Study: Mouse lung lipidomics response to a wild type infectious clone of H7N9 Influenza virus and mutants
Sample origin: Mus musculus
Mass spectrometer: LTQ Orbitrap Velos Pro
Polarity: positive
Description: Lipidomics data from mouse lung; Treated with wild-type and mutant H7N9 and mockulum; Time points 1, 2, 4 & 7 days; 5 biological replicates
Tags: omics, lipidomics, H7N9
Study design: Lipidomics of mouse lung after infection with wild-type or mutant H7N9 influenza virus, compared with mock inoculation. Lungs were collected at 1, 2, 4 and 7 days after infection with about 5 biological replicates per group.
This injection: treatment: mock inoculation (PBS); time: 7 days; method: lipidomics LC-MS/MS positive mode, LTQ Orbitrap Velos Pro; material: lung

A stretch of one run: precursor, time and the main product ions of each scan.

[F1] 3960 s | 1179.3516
116.116 2
149.045 5
163.059 5
177.854 2
181.069 3
190.997 2
195.142 2
207.068 4
223.063 12
224.064 5
225.054 4
226.045 3
237.079 100
238.079 40
239.076 47
240.076 12
269.133 2
274.191 2
281.051 3
311.100 2
313.098 3
415.480 3
514.036 2
675.589 2
859.502 2
1159.774 3

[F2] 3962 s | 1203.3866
281.147 6
430.163 22
431.300 5
587.464 7
712.794 9
752.019 23
775.495 7
783.421 6
792.341 13
816.743 7
838.743 26
845.131 9
860.107 18
907.170 11
927.182 8
934.409 12
978.366 6
1031.796 25
1038.252 6
1105.207 11
1128.342 100
1145.877 4
1146.513 9
1156.519 6
1161.393 20
1187.143 15
1188.090 69
1189.881 13

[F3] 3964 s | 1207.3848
282.040 11
284.259 6
311.009 6
474.715 20
498.452 11
524.834 11
628.709 6
647.705 8
679.725 11
836.658 16
838.760 10
855.900 19
868.078 16
940.136 12
981.776 11
987.763 7
1047.268 9
1122.774 8
1128.816 7
1129.596 18
1130.441 100
1143.579 15
1147.336 18
1150.323 15
1158.495 7
1163.411 8
1165.330 9
1189.174 21

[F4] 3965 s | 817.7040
184.043 100
185.009 20
186.022 5
798.803 7
799.806 19

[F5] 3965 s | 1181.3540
103.954 4
163.059 9
206.213 4
215.255 4
223.065 5
225.053 4
237.079 100
238.080 52
239.076 81
240.076 24
241.073 6
305.201 5
322.236 5
416.002 5
457.203 5
516.890 4
518.705 4
651.851 4
794.728 5
1159.755 9
1165.314 5
1177.682 5

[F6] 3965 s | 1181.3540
908.317 2
1130.523 2
1131.476 13
1132.358 100

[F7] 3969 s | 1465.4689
449.359 41
592.419 33
682.564 18
687.821 22
734.625 49
767.713 96
847.444 55
876.686 39
889.741 30
901.822 44
908.099 23
914.683 69
982.294 30
1074.288 24
1212.962 34
1226.310 42
1227.980 58
1252.215 46
1348.635 100
1390.407 39
1392.452 25
1403.966 35
1406.315 44
1407.342 41
1409.031 75
1420.721 32
1448.246 51
1449.157 47

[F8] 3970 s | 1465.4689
431.419 17
575.458 35
730.745 100
873.751 13
892.012 52
893.381 32
902.264 16
1053.034 33
1150.289 60
1219.294 25
1282.568 47
1323.210 28
1368.550 43
1378.961 57
1406.160 30
1434.002 24
1447.428 58

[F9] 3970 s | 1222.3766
372.008 28
560.424 45
574.574 35
587.540 55
596.420 29
733.801 55
825.005 59
827.457 50
835.824 45
839.839 54
908.000 44
915.694 42
979.872 49
993.824 39
1059.665 24
1061.058 40
1121.285 28
1135.216 67
1137.348 26
1158.149 51
1160.324 95
1160.981 64
1162.172 67
1173.586 50
1179.091 34
1184.914 46
1204.628 100
1205.417 42

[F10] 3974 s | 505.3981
221.080 13
223.101 9
281.019 62
282.021 30
283.024 78
283.901 7
297.284 4
341.169 5
343.029 12
375.441 5
401.098 5
415.230 5
417.054 49
418.018 9
445.400 19
446.303 5
447.193 10
448.275 6
459.350 8
460.232 27
461.443 10
469.408 12
470.313 5
486.563 7
487.440 100
488.335 13
489.106 14
496.997 10

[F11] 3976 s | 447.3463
85.104 17
99.050 17
141.040 77
149.059 5
287.954 3
289.096 100
307.164 35
431.100 5

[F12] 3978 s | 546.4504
373.260 2
441.282 2
447.325 100
448.222 2
483.400 3
486.469 2
487.445 2
488.326 5
489.467 3
490.394 4
500.683 3
501.387 5
510.537 2
511.487 3
527.587 10
528.495 26
529.436 36

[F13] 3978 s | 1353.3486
281.073 30
282.098 16
324.975 28
325.958 24
326.898 9
340.994 40
342.030 39
355.019 100
356.146 48
371.092 53
372.096 53
429.073 73
430.055 30
445.088 96
446.094 27
503.110 26
504.065 22
519.221 10
583.479 7
799.052 7
837.487 7
957.154 7
1002.981 7
1101.686 7
1163.085 11
1293.274 19
1335.344 33
1353.358 46

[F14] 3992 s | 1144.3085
237.073 100
238.050 36
281.027 14
282.033 11
311.154 44
312.184 11
341.027 15
342.083 11
355.055 38
356.130 13
371.191 23
429.215 23
430.116 22
445.079 15
459.211 11
460.223 14
503.233 16
504.179 13
520.224 9
533.285 16
534.260 9
607.361 8
681.342 13
682.258 19
756.315 12
829.184 9
830.309 13
1112.309 10

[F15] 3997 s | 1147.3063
149.046 2
223.063 8
237.079 100
238.079 33
239.075 21
240.078 2
311.096 4
312.100 3

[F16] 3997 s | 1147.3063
237.019 100
238.106 45
239.127 21
266.977 12
281.051 13
311.186 18
312.171 14
313.106 14
341.153 12
343.099 10
355.144 22
356.232 24
357.157 23
371.177 18
372.086 10
372.974 15
385.293 17
386.187 16
429.102 29
430.072 16
431.160 15
445.205 12
459.136 11
684.354 11
757.219 11
758.395 10
830.872 21
1115.350 20

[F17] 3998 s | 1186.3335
568.267 28
580.291 23
593.710 28
594.605 47
731.914 27
778.536 34
789.800 39
795.614 43
798.599 24
837.944 100
840.025 43
865.681 23
881.029 39
894.906 28
947.561 42
956.002 33
1024.116 28
1042.848 31
1071.528 31
1097.523 25
1103.030 41
1111.135 37
1124.295 25
1126.750 25
1142.692 66
1151.081 43
1169.096 59
1170.050 95

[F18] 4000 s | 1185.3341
597.295 29
679.672 28
725.670 26
779.885 35
783.501 27
795.456 60
837.782 90
869.870 32
919.485 30
980.816 59
985.938 33
1000.786 27
1045.940 24
1057.293 25
1061.882 33
1069.890 32
1076.461 26
1094.332 27
1096.278 28
1100.843 25
1112.107 49
1125.917 100
1150.025 26
1151.176 53
1168.049 95
1169.145 48
1170.183 29
1178.122 36

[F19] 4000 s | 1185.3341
383.151 13
551.405 16
571.285 11
573.510 13
574.531 11
677.617 11
750.014 10
786.460 12
809.641 11
817.018 11
837.925 50
846.323 14
934.384 12
1044.100 11
1076.055 14
1081.146 17
1092.297 15
1110.955 13
1122.101 26
1124.627 12
1125.230 26
1126.711 15
1127.908 11
1129.135 12
1150.346 21
1155.055 25
1167.205 100
1168.175 45

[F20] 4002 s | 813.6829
184.059 100
627.677 2
628.610 15
753.664 7
754.632 4
795.763 22

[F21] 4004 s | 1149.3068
149.045 4
207.067 2
223.063 12
224.063 5
225.060 5
237.079 100
238.079 44
239.075 42
240.077 11
241.072 4
313.095 2

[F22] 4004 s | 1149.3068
237.048 100
238.043 75
239.030 50
267.001 13
283.106 15
311.154 30
312.099 28
313.064 29
314.085 13
326.964 15
341.022 14
355.126 27
356.077 21
357.083 24
372.139 14
373.132 14
387.144 21
388.196 12
431.109 25
432.037 13
536.265 12
609.312 14
610.320 15
684.237 15
1088.957 13
1116.200 13
1117.363 25
1131.178 15

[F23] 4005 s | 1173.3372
445.178 14
779.749 18
789.668 18
837.779 47
838.805 54
839.904 13
854.675 13
892.732 20
920.616 19
921.651 13
940.990 18
966.599 20
1014.135 15
1027.801 18
1031.969 16
1038.904 20
1092.155 15
1096.440 30
1110.089 18
1113.256 37
1114.088 24
1115.103 13
1123.295 13
1137.347 14
1138.067 41
1153.807 17
1155.036 100
1156.011 18

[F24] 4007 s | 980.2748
146.986 6
147.065 8
149.045 89
157.039 5
167.054 10
182.229 6
214.922 5
221.084 93
225.043 56
239.094 34
281.051 84
285.010 30
299.062 97
326.964 6
341.018 66
344.975 13
347.760 5
355.069 91
359.028 100
400.985 10
406.157 5
415.036 41
429.088 20
489.064 6
491.485 6
535.620 6
591.634 5
727.961 6

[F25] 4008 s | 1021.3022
417.263 19
429.232 18
578.341 11
614.708 24
641.607 12
643.754 23
654.714 15
658.857 16
722.587 11
736.386 20
738.530 20
755.738 19
769.295 15
819.569 18
836.775 17
838.983 15
882.523 14
902.724 11
922.128 32
924.290 17
934.057 16
936.636 14
941.080 10
963.651 14
980.061 11
987.730 14
1003.943 100
1004.985 59

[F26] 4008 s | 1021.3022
347.183 8
393.366 7
552.609 6
585.637 8
593.264 7
613.885 7
641.701 18
651.552 7
654.618 7
657.740 11
659.621 18
660.516 11
713.746 8
817.669 7
839.905 7
869.974 6
893.246 8
897.000 13
944.755 11
945.626 6
947.056 10
949.746 10
961.626 7
962.611 12
1002.883 100
1004.062 10
1004.823 10
1012.269 8

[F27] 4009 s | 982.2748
149.045 100
167.055 14
221.084 75
222.086 19
223.082 15
225.043 61
226.043 11
239.094 28
281.051 59
282.050 21
283.050 11
285.011 27
299.061 83
300.063 21
301.057 18
341.018 46
342.017 18
343.016 17
355.069 54
356.072 22
357.067 29
359.029 68
360.029 24
361.026 30
415.036 29
416.039 15
417.035 19
429.090 16

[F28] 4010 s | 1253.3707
982.431 3
1203.285 13
1204.328 100

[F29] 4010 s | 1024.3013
267.062 31
281.101 16
299.100 30
402.268 35
429.206 48
445.316 16
569.646 41
593.079 10
642.918 20
670.569 13
740.481 36
742.675 67
775.620 50
837.881 58
882.986 75
892.229 92
924.665 16
935.806 21
947.324 29
953.824 27
964.082 80
964.785 97
1006.307 88
1007.223 100

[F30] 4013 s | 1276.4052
687.612 6
838.232 4
882.740 3
966.060 15
971.753 5
977.384 24
1108.261 8
1152.935 5
1199.334 100
1217.187 12
1229.325 6
1258.219 6

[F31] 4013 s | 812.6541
184.057 15
185.060 2
197.038 13
208.048 3
390.345 2
421.362 3
508.435 2
605.641 3
627.593 100
628.719 6
629.679 2
671.712 9
685.742 2
714.600 3
725.633 3
739.722 3
752.938 5
753.690 27
754.568 5
777.747 7
794.539 12
795.682 64
796.678 3

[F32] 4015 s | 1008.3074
281.089 78
355.016 71
429.136 91
445.263 24
503.189 61
523.347 40
640.122 24
648.679 35
651.288 27
661.546 30
773.234 28
803.631 35
820.563 22
865.955 23
879.811 21
895.971 23
920.217 55
922.079 20
922.731 43
931.719 28
934.059 24
947.142 18
948.396 73
949.904 20
963.304 41
978.734 19
989.992 100
990.821 18

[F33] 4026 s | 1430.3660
577.661 44
578.716 30
580.102 28
696.712 44
826.015 86
832.770 53
851.642 100
852.783 39
1177.534 71
1261.281 20
1381.426 32

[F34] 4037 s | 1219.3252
281.132 59
311.265 49
313.086 38
341.048 50
355.100 100
356.035 41
357.144 58
371.280 35
385.228 36
386.112 27
429.035 73
431.273 31
447.149 24
459.264 24
461.248 39
503.256 32
505.374 29
533.222 48
683.319 38
755.473 29
756.544 35
757.251 26
837.824 25
903.407 30
905.374 35
1187.415 37
1188.414 47
1202.252 36

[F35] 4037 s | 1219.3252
267.049 17
281.063 22
311.095 100
312.284 58
341.171 47
355.121 96
356.092 39
371.136 50
372.257 21
385.302 36
386.109 21
429.154 72
430.136 23
445.149 26
460.148 24
462.398 20
503.208 19
533.186 30
607.246 35
682.262 19
829.339 23
830.350 40
967.903 18
1068.624 17
1170.540 18
1185.625 16
1186.305 46
1187.508 30

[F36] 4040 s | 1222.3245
311.204 98
312.139 86
324.982 41
355.055 98
356.033 55
357.118 82
358.147 40
371.156 71
372.091 57
429.170 100
430.109 54
431.155 46
447.251 68
460.288 51
461.235 48
504.045 71
536.314 54
608.251 62
609.251 92
681.389 82
757.960 56
913.656 44
937.758 42
1162.119 42
1173.186 44
1189.472 91
1190.437 64
1204.154 48

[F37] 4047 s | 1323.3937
106.910 3
149.045 5
163.061 7
164.061 3
220.859 3
221.083 5
223.064 10
225.043 5
237.079 100
238.080 15
286.705 3
299.279 3
311.100 7
356.046 4
443.771 3
450.170 3
738.876 3
1033.758 4
1036.943 4
1224.980 3
1297.650 13
1314.855 4

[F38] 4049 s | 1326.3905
116.978 5
120.108 7
163.957 6
204.099 5
221.117 5
237.079 100
238.079 27
239.076 25
279.131 6
311.095 9
500.023 6
539.273 7
551.405 7
692.839 7
843.377 7
981.884 7
1016.650 7
1218.183 6
1218.313 5
1244.017 8
1298.142 22

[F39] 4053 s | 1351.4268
357.258 3
491.404 11
573.473 7
577.015 7
683.491 5
748.525 8
978.381 5
1051.386 10
1053.317 8
1187.288 3
1208.623 6
1252.230 5
1274.546 29
1275.428 100
1292.598 15
1294.283 4
1303.762 5
1334.899 10

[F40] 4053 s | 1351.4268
430.113 6
829.175 7
977.345 8
1051.193 14
1189.890 7
1253.512 3
1260.275 8
1270.976 4
1272.411 20
1274.396 100
1332.788 4

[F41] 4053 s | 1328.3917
1057.355 3
1277.561 2
1279.316 100
1280.095 3

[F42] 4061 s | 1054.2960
147.066 6
149.045 78
150.043 6
167.055 14
221.084 85
222.085 23
225.043 59
226.043 15
239.095 36
240.095 10
266.998 7
281.051 59
282.052 16
285.010 39
286.010 14
299.062 76
300.061 27
341.017 35
342.018 13
344.976 14
355.070 100
356.071 48
359.028 58
360.029 24
400.985 8
415.036 28
416.038 19
429.091 8

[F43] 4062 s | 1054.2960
147.066 5
149.045 61
167.055 12
207.032 5
209.011 3
221.084 74
225.043 48
227.021 3
239.095 31
266.999 6
281.051 55
283.028 3
285.009 34
295.104 4
299.062 69
324.988 3
326.965 6
341.018 35
344.976 18
355.070 100
359.028 56
400.985 11
415.037 25
418.996 6
429.089 12
460.954 2
475.005 3

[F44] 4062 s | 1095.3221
252.129 24
355.128 15
420.345 35
459.466 9
512.556 14
549.442 20
667.063 16
756.723 22
767.800 15
817.511 10
823.964 16
833.792 12
838.230 38
842.960 24
849.583 8
963.823 21
966.082 7
972.667 23
997.511 17
1007.948 40
1018.042 18
1036.827 15
1037.489 15
1051.075 17
1051.940 13
1065.909 26
1077.984 95
1079.087 100

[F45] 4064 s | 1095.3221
543.521 25
688.779 35
709.579 5
762.698 42
780.793 24
807.492 10
842.867 11
873.489 34
894.811 10
924.874 37
939.577 11
994.085 24
1007.337 19
1034.215 29
1035.952 26
1037.226 21
1050.951 11
1058.991 5
1060.012 9
1077.186 75
1078.501 100

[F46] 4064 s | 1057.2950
149.045 100
167.056 16
221.084 82
222.084 31
223.080 20
225.043 61
226.043 16
239.095 48
281.051 55
282.051 31
283.048 20
285.010 34
286.010 15
299.061 67
300.062 39
301.059 24
341.018 39
342.018 16
344.974 14
355.070 78
356.070 62
357.067 42
358.068 16
359.028 43
360.030 29
361.026 19
415.036 22
416.036 21

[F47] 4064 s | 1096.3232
341.079 21
371.089 13
417.344 20
470.065 21
725.138 100
801.984 14
852.787 59
876.717 26
925.894 18
952.062 46
970.929 25
1038.432 26
1080.254 12
1081.051 79

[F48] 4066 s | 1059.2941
149.045 100
151.042 32
221.084 97
222.084 41
223.081 39
225.043 59
226.043 28
227.039 26
239.095 41
281.051 50
282.051 32
283.048 44
285.009 25
287.006 25
299.062 54
300.061 40
301.059 50
341.016 28
343.015 33
355.070 61
356.070 65
357.067 80
358.068 45
359.030 37
360.029 34
361.026 51
362.027 22
417.034 21

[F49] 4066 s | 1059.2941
250.904 9
266.929 17
268.031 12
268.985 11
280.961 42
281.948 33
282.971 43
284.032 16
340.954 13
341.980 17
343.025 17
344.008 10
355.036 68
356.044 66
357.022 100
358.004 57
359.007 27
429.062 24
430.063 29
431.059 47
432.070 41
433.070 16
503.098 12
504.097 23
505.067 35
506.102 36
507.074 21
1042.188 28

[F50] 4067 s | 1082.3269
281.049 31
282.334 32
342.227 10
346.414 19
355.099 15
356.167 83
369.063 14
504.263 65
586.339 9
781.812 14
796.009 15
837.825 22
838.887 23
889.011 38
925.009 20
941.854 29
951.185 7
1001.814 29
1022.169 38
1023.758 8
1037.097 34
1047.112 9
1065.244 100
1066.023 15

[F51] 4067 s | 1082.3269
281.030 19
355.128 55
429.110 63
503.141 20
504.531 14
506.247 16
685.249 12
714.061 16
722.484 16
837.817 21
891.989 15
937.649 17
964.080 21
965.444 10
997.047 23
998.051 21
1006.450 19
1008.078 16
1008.906 15
1020.159 15
1022.071 15
1022.990 16
1023.990 11
1044.018 18
1051.821 11
1064.265 100
1065.100 39
1066.118 20
